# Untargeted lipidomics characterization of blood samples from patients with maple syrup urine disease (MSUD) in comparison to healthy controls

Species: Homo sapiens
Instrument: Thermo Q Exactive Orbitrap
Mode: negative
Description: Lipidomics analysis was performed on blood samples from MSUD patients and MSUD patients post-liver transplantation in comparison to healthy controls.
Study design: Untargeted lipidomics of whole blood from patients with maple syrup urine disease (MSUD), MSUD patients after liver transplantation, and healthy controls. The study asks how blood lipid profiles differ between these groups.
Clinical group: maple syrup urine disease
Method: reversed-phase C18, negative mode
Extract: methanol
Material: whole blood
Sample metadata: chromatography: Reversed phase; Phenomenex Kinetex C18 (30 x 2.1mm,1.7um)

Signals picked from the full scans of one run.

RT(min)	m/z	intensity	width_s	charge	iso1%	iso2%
1.39	445.187	6.0e3	3	-	-	-
1.39	202.072	4.6e3	4	-	-	-
1.40	297.125	2.6e4	3	-	-	-
1.40	442.994	1.3e4	3	-	-	-
1.40	269.104	9.3e3	8	-	-	-
1.40	520.304	8.7e3	2	-	-	-
1.40	240.968	8.4e3	27	-	-	-
1.40	177.967	7.2e3	3	-	-	-
1.40	376.988	6.4e3	5	-	-	-
1.40	485.003	5.7e3	2	-	-	-
1.41	343.228	7.4e3	2	-	-	-
1.41	210.124	5.9e3	2	-	-	-
1.41	255.124	9.1e3	23	-	-	-
1.41	221.129	7.5e3	5	-	-	-
1.41	289.130	7.2e3	13	-	-	-
1.41	293.176	6.8e3	7	-	-	-
1.41	165.091	6.2e3	5	-	-	-
1.41	285.171	6.1e3	8	-	-	-
1.41	171.014	6.0e3	13	-	-	-
1.41	331.177	5.3e3	4	-	-	-
1.42	465.286	7.8e4	4	1	25	-
1.42	351.164	1.7e4	3	-	-	-
1.42	1207.964	9.5e3	2	-	-	-
1.42	283.192	7.4e3	33	-	-	-
1.43	191.983	1.9e4	93	-	-	-
1.43	307.159	1.3e4	3	-	-	-
1.43	396.143	1.2e4	3	-	-	-
1.43	255.247	1.2e4	5	-	-	-
1.43	201.017	7.6e3	12	-	-	-
1.43	461.291	7.0e3	4	-	-	-
1.43	181.009	5.5e3	7	-	-	-
1.43	221.154	7.2e3	4	-	-	-
1.44	431.317	1.7e4	6	1	37	-
1.44	542.289	1.4e4	16	-	-	-
1.44	361.011	9.3e3	9	-	-	-
1.44	512.960	6.3e3	3	-	-	-
1.44	193.086	5.9e3	4	-	-	-
1.45	429.301	6.7e4	3	1	33	-
1.45	476.279	1.5e4	4	-	-	-
1.45	540.274	1.5e4	5	-	-	-
1.45	201.021	1.5e4	7	-	-	-
1.45	363.254	1.4e4	6	-	-	-
1.45	239.165	1.0e4	15	-	-	-
1.45	489.322	8.1e3	2	-	-	-
1.45	278.221	5.8e3	4	-	-	-
1.46	516.273	3.5e4	4	1	24	-
1.46	180.923	1.4e4	77	-	-	-
1.46	201.061	1.4e4	40	-	-	-
1.46	328.237	1.2e4	51	-	-	-
1.46	350.126	9.2e3	2	-	-	-
1.46	505.176	7.6e3	2	-	-	-
1.46	208.097	6.4e3	5	-	-	-
1.46	283.155	5.4e3	6	-	-	-
1.46	377.985	5.0e3	5	-	-	-
1.46	185.100	5.0e3	6	-	-	-
1.48	421.156	1.2e5	3	1	21	29
1.48	448.174	1.0e5	4	1	29	-
1.48	431.184	9.5e4	4	-	-	-
1.48	355.168	4.0e4	3	1	21	-
1.48	385.179	3.8e4	3	1	26	-
1.48	485.104	1.7e4	3	-	-	-
1.48	247.170	1.3e4	4	-	-	-
1.48	285.135	8.9e3	8	-	-	-
1.48	239.202	7.2e3	25	-	-	-
1.48	482.756	5.1e3	4	-	-	-
1.48	316.979	1.2e4	68	-	-	-
1.49	293.212	1.3e5	9	1	18	-
1.49	317.212	3.9e4	4	-	-	-
1.49	525.665	2.7e4	3	-	-	-
1.49	339.327	7.2e3	6	-	-	-
1.49	438.294	6.9e3	9	-	-	-
1.49	186.121	6.5e3	5	-	-	-
1.49	310.157	5.8e3	7	-	-	-
1.49	256.200	5.7e3	5	-	-	-
1.50	596.357	9.7e3	3	-	-	-
1.50	207.051	6.7e3	5	-	-	-
1.50	195.077	5.3e3	4	-	-	-
1.50	432.193	7.0e4	3	1	35	-
1.50	542.252	1.1e4	3	-	-	-
1.50	398.982	6.3e3	5	-	-	-
1.50	177.091	5.9e3	6	-	-	-
1.51	513.665	4.3e4	3	2	44	-
1.51	379.156	2.5e4	4	-	-	-
1.51	1284.204	1.9e4	2	-	-	-
1.51	255.246	1.1e4	3	-	-	-
1.51	253.145	9.6e3	31	-	-	-
1.51	179.748	9.3e3	3	-	-	-
1.51	382.131	8.7e3	3	-	-	-
1.51	360.193	8.1e3	3	-	-	-
1.51	251.202	6.6e3	5	-	-	-
1.51	146.081	5.4e3	5	-	-	-
1.52	494.289	5.2e4	4	1	27	-
1.52	1498.241	2.0e4	1	-	-	-
1.52	343.228	1.9e4	5	-	-	-
1.52	1284.353	1.7e4	2	-	-	-
1.52	337.133	1.6e4	3	-	-	-
1.52	1498.408	1.1e4	3	-	-	-
1.52	182.921	8.6e3	34	-	-	-
1.52	195.102	8.1e3	5	-	-	-
1.52	576.332	7.9e3	2	-	-	-
